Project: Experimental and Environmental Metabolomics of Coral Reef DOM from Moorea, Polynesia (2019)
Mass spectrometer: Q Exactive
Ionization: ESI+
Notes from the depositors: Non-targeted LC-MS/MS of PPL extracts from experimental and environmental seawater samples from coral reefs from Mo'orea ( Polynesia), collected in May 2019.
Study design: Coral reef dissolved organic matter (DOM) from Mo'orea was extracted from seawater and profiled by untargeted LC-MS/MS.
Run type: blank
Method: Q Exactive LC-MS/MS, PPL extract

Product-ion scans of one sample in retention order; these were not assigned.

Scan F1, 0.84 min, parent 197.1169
MZ  Intensity
91.0543  22
105.0701  19
107.0856  37
109.0651  19
123.0805  18
133.1013  36
135.1169  40
137.0602  20
137.0963  27
151.0755  23
151.1120  18
161.0965  26
179.1067  100
197.1155  70

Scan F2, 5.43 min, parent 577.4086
MZ  Intensity
89.0599  24
119.9225  3
133.0858  14
239.1495  6
250.2791  3
371.1665  7
407.3367  43
407.3880  5
451.3668  3
452.3965  100
497.4247  18

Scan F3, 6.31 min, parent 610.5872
MZ  Intensity
91.0575  4
95.0856  3
196.1697  100
213.1963  27
281.2966  3
282.2797  9
285.0100  2
299.3067  3
309.3267  2
310.3109  8
327.3361  2
355.0703  4
516.4780  8
533.5052  18

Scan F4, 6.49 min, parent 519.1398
MZ  Intensity
91.0575  23
149.0451  16
167.0557  35
221.0850  3
223.0643  3
225.0427  8
239.0952  8
281.0508  13
283.0308  10
299.0621  100
344.9773  26
359.0291  12
414.9860  3
415.0365  11

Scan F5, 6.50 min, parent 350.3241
MZ  Intensity
89.0598  68
91.8904  3
107.0702  2
133.0859  12
151.0967  100

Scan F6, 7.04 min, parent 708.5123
MZ  Intensity
151.0861  3
153.0926  3
327.0794  10
359.2910  4
383.1406  24
426.6640  4
439.2032  52
495.2667  100
551.3289  52
573.9275  4
607.3936  45
663.4543  43

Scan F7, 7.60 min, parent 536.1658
MZ  Intensity
91.0574  14
149.0450  18
167.0555  28
221.0845  3
223.0638  4
225.0430  5
239.0951  8
281.0510  13
283.0306  6
299.0619  100
344.9767  17
359.0288  9
415.0370  15
503.1078  6
